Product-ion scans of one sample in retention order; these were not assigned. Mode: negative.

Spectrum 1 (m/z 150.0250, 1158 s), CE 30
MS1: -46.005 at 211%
strong (>30%): 104.0198 105.0160
medium (5-30%): 58.9933 92.9278 130.0156 131.0124
weak (<5%): 61.0278 72.8772 103.0228 106.9890

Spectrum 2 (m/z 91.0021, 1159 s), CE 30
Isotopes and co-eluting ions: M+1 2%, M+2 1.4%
strong (>30%): 52.3392 72.0116

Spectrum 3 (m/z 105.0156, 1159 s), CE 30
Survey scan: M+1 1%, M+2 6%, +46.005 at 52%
strong (>30%): 52.7191 61.7413 70.7301 71.7619 73.3981 90.9496 105.0171

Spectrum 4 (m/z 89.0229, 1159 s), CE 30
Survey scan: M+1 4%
strong (>30%): 89.0227
medium (5-30%): 59.0126 71.4034
weak (<5%): 51.3085 54.4885 55.2253 63.8348 68.5132 76.7995 85.5761 85.7920

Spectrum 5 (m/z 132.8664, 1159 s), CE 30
strong (>30%): 132.8669
medium (5-30%): 107.0352
weak (<5%): 51.0830 64.7545 73.4990 77.9094 89.2638 115.4193

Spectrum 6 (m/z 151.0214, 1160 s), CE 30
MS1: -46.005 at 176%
strong (>30%): 105.0161
medium (5-30%): 92.9269 104.0199 106.9911 130.0156 131.0126
weak (<5%): 91.0311

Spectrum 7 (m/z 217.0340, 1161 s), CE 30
strong (>30%): 217.0335
weak (<5%): 86.0085 87.0054 88.0657 96.9586 99.9246 112.9840 130.0156 131.8257 144.0301 159.8585 172.0279 199.0228 200.0199

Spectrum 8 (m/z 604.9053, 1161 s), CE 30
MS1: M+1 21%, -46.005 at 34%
strong (>30%): 309.8160 324.8005 558.9041
medium (5-30%): 57.9392 72.8784 77.9009 80.0393 214.8513 293.9143 515.3213 561.1277

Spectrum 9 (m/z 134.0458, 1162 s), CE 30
strong (>30%): 134.0455
medium (5-30%): 71.3806 94.5626 107.0352
weak (<5%): 56.2290 77.9198

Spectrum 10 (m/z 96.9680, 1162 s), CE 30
strong (>30%): 78.9576
medium (5-30%): 79.9559
weak (<5%): 70.8781

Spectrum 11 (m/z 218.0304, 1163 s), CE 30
strong (>30%): 218.0315
medium (5-30%): 87.0053
weak (<5%): 68.9944 86.0089 99.9246 112.9839 115.9196 130.0156 131.0126 145.0288 159.8585 172.0279 173.0249 200.0199

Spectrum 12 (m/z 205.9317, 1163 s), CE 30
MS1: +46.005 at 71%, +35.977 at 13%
strong (>30%): 159.0070
medium (5-30%): 103.9183 131.0128 149.9414 162.9827
weak (<5%): 87.9232 103.0000 130.0156 157.8625 158.0112 160.0120 160.9510 161.8926 175.0198

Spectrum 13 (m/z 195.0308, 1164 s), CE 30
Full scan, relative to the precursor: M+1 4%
strong (>30%): 61.0089 89.0037 92.9270 116.9985 131.0121 148.9829 160.8406 165.8920 190.9995 193.0157 195.0306
medium (5-30%): 96.9586 149.9829 176.9775

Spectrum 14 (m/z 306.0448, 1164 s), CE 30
strong (>30%): 174.0227 175.0197 288.0346
medium (5-30%): 130.0156 131.0125 173.0274 243.0314 244.0263 245.0237 261.0403 262.0391 263.0359 287.0348 289.0297

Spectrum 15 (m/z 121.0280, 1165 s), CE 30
strong (>30%): 121.0284
medium (5-30%): 71.0119
weak (<5%): 55.0614 61.0392

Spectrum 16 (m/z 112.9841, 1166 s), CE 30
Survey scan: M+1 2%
strong (>30%): 68.9944
weak (<5%): 112.9840

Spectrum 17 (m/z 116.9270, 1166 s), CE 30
strong (>30%): 116.9276
medium (5-30%): 73.0279 99.9247
weak (<5%): 93.0979

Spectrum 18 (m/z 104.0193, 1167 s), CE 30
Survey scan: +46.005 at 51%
strong (>30%): 72.8778 87.9240 88.4984

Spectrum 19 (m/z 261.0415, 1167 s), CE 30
strong (>30%): 130.0156 131.0126
medium (5-30%): 129.0201 217.0334 218.0312 243.0314 244.0262 261.0405
weak (<5%): 128.0238 216.0361 219.0271 242.0355

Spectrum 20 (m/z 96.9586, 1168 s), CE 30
strong (>30%): 96.9586
medium (5-30%): 78.9576
weak (<5%): 79.9558

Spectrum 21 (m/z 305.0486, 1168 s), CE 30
strong (>30%): 173.0273 174.0225 175.0199 287.0393 288.0333
medium (5-30%): 72.8772 80.0380 129.0202 130.0156 131.0126 146.9596 244.0263 261.0403 262.0393

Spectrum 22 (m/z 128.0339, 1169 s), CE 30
strong (>30%): 128.0335
medium (5-30%): 60.1307 71.4871 102.1213 104.8051 110.6205 113.2053 120.9640

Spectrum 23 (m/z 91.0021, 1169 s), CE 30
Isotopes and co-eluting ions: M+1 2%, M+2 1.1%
strong (>30%): 59.9217 65.8522 72.0087 81.7794 86.3913

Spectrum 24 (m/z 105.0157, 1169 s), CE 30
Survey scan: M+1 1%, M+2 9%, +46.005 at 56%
strong (>30%): 76.2187 78.7000 105.0182

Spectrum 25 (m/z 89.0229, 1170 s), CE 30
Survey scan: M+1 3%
strong (>30%): 89.0227
medium (5-30%): 59.0126 60.9917 71.5783
weak (<5%): 58.6058 77.3102

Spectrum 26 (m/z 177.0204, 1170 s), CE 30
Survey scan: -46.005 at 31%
strong (>30%): 101.0038
medium (5-30%): 78.9576 92.9941 100.0080 103.9183 113.0011 131.0141 132.0126 141.8674 146.0246 147.9634 148.9655 175.0043 177.0199

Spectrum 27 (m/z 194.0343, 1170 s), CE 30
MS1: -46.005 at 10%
strong (>30%): 61.0090 89.0037 92.9277 96.9586 116.9989 130.9917 162.8387 191.0001
medium (5-30%): 88.0070 90.9323 119.0143 130.0156 148.9827 194.0347

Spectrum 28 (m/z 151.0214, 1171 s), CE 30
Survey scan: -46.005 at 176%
strong (>30%): 105.0162
medium (5-30%): 89.0036 92.9269 104.0188 106.9911 122.9504 130.0156 131.0126 138.8475
weak (<5%): 52.9764

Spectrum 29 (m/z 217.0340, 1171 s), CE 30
strong (>30%): 217.0334
medium (5-30%): 86.0087
weak (<5%): 63.0544 87.0054 101.0029 112.9840 127.8687 130.0156 159.8585 172.0258 183.0612 185.8747 188.0228 200.0199

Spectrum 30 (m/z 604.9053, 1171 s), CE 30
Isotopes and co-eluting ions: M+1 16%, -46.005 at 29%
strong (>30%): 309.8160 324.8004 558.9012
medium (5-30%): 72.8790 135.0745 337.7333 351.8292 509.8506 541.9055

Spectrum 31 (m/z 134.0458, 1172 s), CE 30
strong (>30%): 134.0456
medium (5-30%): 107.0352
weak (<5%): 81.9635 92.0236 106.8559

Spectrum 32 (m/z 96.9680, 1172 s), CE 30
strong (>30%): 78.9576
medium (5-30%): 79.9559

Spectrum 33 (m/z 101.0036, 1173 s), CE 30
strong (>30%): 101.0039
medium (5-30%): 52.9376 72.8748

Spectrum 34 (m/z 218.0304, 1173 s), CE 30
strong (>30%): 218.0316
weak (<5%): 71.0494 75.9097 86.0087 87.0053 101.0039 112.9839 116.9265 127.8687 131.0126 159.8585 172.0258 173.0227 200.0199

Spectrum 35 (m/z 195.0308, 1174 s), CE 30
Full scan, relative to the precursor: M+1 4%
strong (>30%): 89.0036 160.8407
medium (5-30%): 61.0089 92.9275 96.9585 116.9986 130.9913 147.9259 148.9827 164.8354 165.8920 190.9995 193.0157 195.0306

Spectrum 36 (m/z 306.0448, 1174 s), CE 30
strong (>30%): 174.0227 175.0194 287.0403 288.0350
medium (5-30%): 130.0156 131.0126 173.0274 244.0299 262.0393 289.0341

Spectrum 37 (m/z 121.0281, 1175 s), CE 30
strong (>30%): 121.0284
weak (<5%): 65.1777 71.6283 73.4482

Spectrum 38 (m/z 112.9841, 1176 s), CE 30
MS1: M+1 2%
strong (>30%): 68.9944
weak (<5%): 67.9646 71.0113 112.9840

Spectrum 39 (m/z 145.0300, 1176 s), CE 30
strong (>30%): 145.0303
medium (5-30%): 87.0246 101.0039 125.0498

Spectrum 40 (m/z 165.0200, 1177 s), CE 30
strong (>30%): 96.9586 136.9308 163.0040
medium (5-30%): 53.0554 61.9933 89.0036 103.0000 145.0288 165.0203

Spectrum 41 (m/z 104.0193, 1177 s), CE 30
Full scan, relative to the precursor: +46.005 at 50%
strong (>30%): 99.1110 101.3998

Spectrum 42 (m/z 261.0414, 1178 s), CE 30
strong (>30%): 130.0156 131.0126
medium (5-30%): 129.0189 217.0334 218.0314 243.0310 244.0265 261.0408
weak (<5%): 101.0039 105.8489 116.9924 216.0391 219.0274 243.1501

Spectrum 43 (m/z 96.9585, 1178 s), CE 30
strong (>30%): 96.9587
medium (5-30%): 78.9576
weak (<5%): 79.9559

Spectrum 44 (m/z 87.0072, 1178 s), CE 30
strong (>30%): 53.9440 60.4638 67.8447 72.8760 87.0069

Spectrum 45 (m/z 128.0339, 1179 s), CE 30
strong (>30%): 71.4865 128.0334
medium (5-30%): 53.3174 80.1331

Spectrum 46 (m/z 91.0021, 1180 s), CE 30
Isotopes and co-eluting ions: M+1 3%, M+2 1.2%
strong (>30%): 65.5536 65.9410 72.0093

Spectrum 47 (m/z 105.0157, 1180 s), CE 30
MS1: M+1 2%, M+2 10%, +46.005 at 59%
strong (>30%): 57.8139 105.0182

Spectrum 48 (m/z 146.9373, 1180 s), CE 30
strong (>30%): 71.1762 87.9240 102.9475
medium (5-30%): 66.2248 68.4664 82.2302 84.0756 84.4299 95.2572 104.8235

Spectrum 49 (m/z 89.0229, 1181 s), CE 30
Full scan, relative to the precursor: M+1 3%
strong (>30%): 89.0227
medium (5-30%): 59.0122
weak (<5%): 67.0914 71.0125

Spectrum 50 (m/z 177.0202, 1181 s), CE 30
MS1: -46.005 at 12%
strong (>30%): 101.0038
medium (5-30%): 78.9576 100.0071 131.0141 141.8675 146.0259 175.0041 177.0197
weak (<5%): 92.9941 103.9193 112.9999 132.0125 159.8777 174.0095

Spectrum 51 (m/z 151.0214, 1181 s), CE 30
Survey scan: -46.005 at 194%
strong (>30%): 105.0161 131.0123
medium (5-30%): 92.1090 104.0188 106.9911 130.0156

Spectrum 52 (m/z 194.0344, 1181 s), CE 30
strong (>30%): 61.0089 89.0036 96.9586 116.9984 162.8382
medium (5-30%): 88.0075 90.9323 92.9277 116.0026 130.0156 130.9913 148.9827 164.0374 190.9990

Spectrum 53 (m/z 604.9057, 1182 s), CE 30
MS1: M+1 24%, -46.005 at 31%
strong (>30%): 324.8000 558.9008
medium (5-30%): 76.0870 292.8087 309.8160 399.1738

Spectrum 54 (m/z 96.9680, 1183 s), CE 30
strong (>30%): 78.9576
medium (5-30%): 79.9559

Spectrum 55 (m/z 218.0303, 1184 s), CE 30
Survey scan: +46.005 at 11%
strong (>30%): 218.0316
medium (5-30%): 112.9842 159.8585
weak (<5%): 68.9939 86.0087 87.0054 123.0034 127.8687 130.0156 131.0126 172.0279 173.0231 189.0171 200.0199

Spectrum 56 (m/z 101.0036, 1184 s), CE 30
strong (>30%): 101.0039
medium (5-30%): 52.1083 57.0330 81.7928 85.1460

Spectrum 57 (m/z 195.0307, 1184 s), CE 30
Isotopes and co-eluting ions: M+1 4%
strong (>30%): 89.0036 160.8408
medium (5-30%): 61.0089 92.9278 96.9586 116.9985 119.0143 130.9913 148.9827 165.8923 190.9998 193.0156 195.0302
weak (<5%): 147.9259

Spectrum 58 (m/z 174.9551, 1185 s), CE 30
strong (>30%): 146.9596
medium (5-30%): 100.0072 101.0039 118.9651 146.0260
weak (<5%): 72.9912 75.0070 130.9431 145.0286 147.9634 160.9762

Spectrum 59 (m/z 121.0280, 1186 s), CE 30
strong (>30%): 121.0284
weak (<5%): 62.5081 71.6249 75.2522 76.7733 78.5988 94.2294 96.4993 109.5948 110.4838 116.3911

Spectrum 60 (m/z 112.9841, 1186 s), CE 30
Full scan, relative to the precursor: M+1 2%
strong (>30%): 68.9944
medium (5-30%): 112.9842
weak (<5%): 71.0096

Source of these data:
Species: Homo sapiens
Mass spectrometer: Agilent 6545 QTOF
Preparation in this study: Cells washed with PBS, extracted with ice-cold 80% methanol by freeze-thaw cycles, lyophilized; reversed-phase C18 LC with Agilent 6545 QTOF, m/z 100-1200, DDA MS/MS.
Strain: MDA-MB-231
Extract: 80% methanol
Material: breast cancer cells
Genotype: control (empty vector)
Run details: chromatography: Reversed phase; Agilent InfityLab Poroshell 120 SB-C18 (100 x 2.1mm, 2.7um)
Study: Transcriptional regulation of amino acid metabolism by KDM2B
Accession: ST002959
